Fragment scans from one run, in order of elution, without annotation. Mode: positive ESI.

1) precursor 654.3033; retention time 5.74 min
517.219 100
339.083 26
518.222 21
295.058 17
64.040 17
321.073 12
299.091 8
430.161 8
654.298 7
458.155 5

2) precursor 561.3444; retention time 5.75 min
229.120 100
397.236 17
395.256 10
329.171 10
379.223 9
217.120 8
230.123 7
177.089 4
261.146 4
245.113 3

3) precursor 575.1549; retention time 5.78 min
405.060 100
361.070 56
497.123 54
387.050 28
479.112 26
406.064 14
469.128 12
498.128 10
362.075 10
515.133 9

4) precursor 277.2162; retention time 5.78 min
93.070 100
149.132 60
107.086 48
81.070 46
95.086 42
121.101 39
67.055 33
79.055 33
135.117 32
111.081 30

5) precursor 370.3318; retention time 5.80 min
60.045 100
116.107 43
280.263 16
81.070 14
95.086 13
69.071 8
67.055 7
298.274 7
109.101 6
83.086 5

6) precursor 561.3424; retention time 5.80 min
229.120 100
397.235 33
63.896 28
261.146 27
161.057 21
193.084 20
203.104 17
329.171 17
379.224 15
245.115 13

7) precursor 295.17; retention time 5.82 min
223.111 100
111.081 69
81.070 62
93.070 53
67.055 49
83.086 45
95.086 42
107.086 36
133.101 29
69.070 29

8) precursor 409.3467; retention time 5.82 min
203.179 100
95.086 90
177.164 76
149.132 66
121.101 64
109.101 63
107.086 62
205.159 56
163.148 49
175.148 45

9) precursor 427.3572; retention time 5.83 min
121.101 100
95.086 94
109.101 75
135.117 67
159.117 64
147.117 64
149.132 56
107.086 49
163.148 48
191.179 46

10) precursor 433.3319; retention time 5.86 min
191.179 100
95.086 41
147.117 33
133.101 32
125.096 30
189.164 29
135.117 29
109.101 29
121.101 23
119.086 23

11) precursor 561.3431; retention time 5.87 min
297.182 100
63.965 34
229.120 31
397.235 16
261.146 12
161.058 11
298.185 10
193.084 10
379.223 8
313.178 8

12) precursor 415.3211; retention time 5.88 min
95.086 100
109.102 93
133.101 87
121.101 78
125.096 77
107.086 77
191.179 69
147.117 68
135.117 63
119.086 51

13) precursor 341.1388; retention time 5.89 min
281.081 100
281.117 64
149.023 23
282.087 23
251.107 22
268.073 13
309.112 13
223.112 12
282.121 7
283.092 5

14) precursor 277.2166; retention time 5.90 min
93.070 100
107.086 53
79.055 43
81.070 43
235.169 42
121.101 36
135.117 34
95.086 28
67.055 26
149.132 22

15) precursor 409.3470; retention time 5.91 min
107.086 100
205.159 85
95.086 83
177.164 78
109.101 49
121.101 43
203.179 38
175.148 38
149.133 35
135.117 32

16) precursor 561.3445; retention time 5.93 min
229.120 100
161.057 44
105.034 43
193.083 29
297.183 28
397.234 16
379.224 10
230.124 9
243.136 8
177.089 5

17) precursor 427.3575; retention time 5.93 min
69.071 100
109.101 41
95.086 34
121.101 31
107.086 26
133.101 26
159.117 25
253.195 24
147.117 23
135.117 22

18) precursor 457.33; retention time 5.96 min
95.086 100
109.101 82
107.086 75
121.101 71
135.117 55
81.070 53
161.132 52
147.117 47
123.117 46
149.132 44

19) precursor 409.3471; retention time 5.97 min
95.086 100
121.101 87
109.101 86
107.086 85
177.164 76
81.070 60
135.117 53
149.133 49
189.164 47
203.179 47

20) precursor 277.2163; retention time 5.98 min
93.070 100
81.070 72
67.055 70
79.055 63
107.086 57
69.071 51
81.034 50
277.217 45
95.050 45
95.086 40

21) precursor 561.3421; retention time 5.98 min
161.057 100
229.120 80
63.929 52
193.084 41
261.146 30
329.172 22
397.235 16
175.073 9
159.078 9
243.135 9

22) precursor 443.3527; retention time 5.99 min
109.101 100
95.086 86
133.101 73
81.070 62
107.086 58
69.071 54
121.101 53
135.117 45
119.086 44
147.117 40

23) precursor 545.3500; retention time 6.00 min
284.126 100
431.195 81
188.068 77
63.932 40
398.194 39
161.057 35
266.116 27
432.197 22
245.116 14
229.120 13

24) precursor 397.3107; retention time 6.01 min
161.132 100
147.117 71
95.086 39
121.101 33
109.101 27
135.117 26
133.101 25
191.180 24
107.086 21
81.070 21

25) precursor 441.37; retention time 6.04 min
95.086 100
109.101 81
121.101 63
107.086 62
191.179 57
135.117 56
149.132 52
81.070 47
161.133 45
147.117 42

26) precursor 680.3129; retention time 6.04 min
69.070 100
129.091 33
153.055 20
111.044 15
83.050 3
93.034 3
70.074 3
97.065 2

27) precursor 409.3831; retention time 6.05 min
95.086 100
109.101 95
81.070 67
149.132 53
121.101 53
191.179 50
107.086 49
123.117 45
135.117 44
69.071 37

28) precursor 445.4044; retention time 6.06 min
95.086 100
109.101 89
135.117 70
121.101 63
107.086 62
149.132 58
81.070 50
191.179 49
123.117 49
163.148 38

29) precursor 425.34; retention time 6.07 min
69.071 100
97.065 97
109.101 67
95.086 51
109.065 46
121.101 39
81.070 38
269.190 33
149.133 31
123.117 30

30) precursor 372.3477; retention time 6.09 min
60.045 100
283.263 82
116.107 42
282.279 31
300.289 13
284.267 10
270.279 9
95.086 7
69.071 7
149.060 7

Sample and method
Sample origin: Euphorbiaceae
Instrument: Q-Exactive Plus
Preparation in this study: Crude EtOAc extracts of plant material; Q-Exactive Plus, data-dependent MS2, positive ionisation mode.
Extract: ethyl acetate
Method: Q-Exactive Plus, ddMS2, positive mode
Setting: New Caledonia
Material: plant crude extract
Project: New Caledonian Euphorbiaceae part1
Tags: euphorbiaceae, new-caledonia
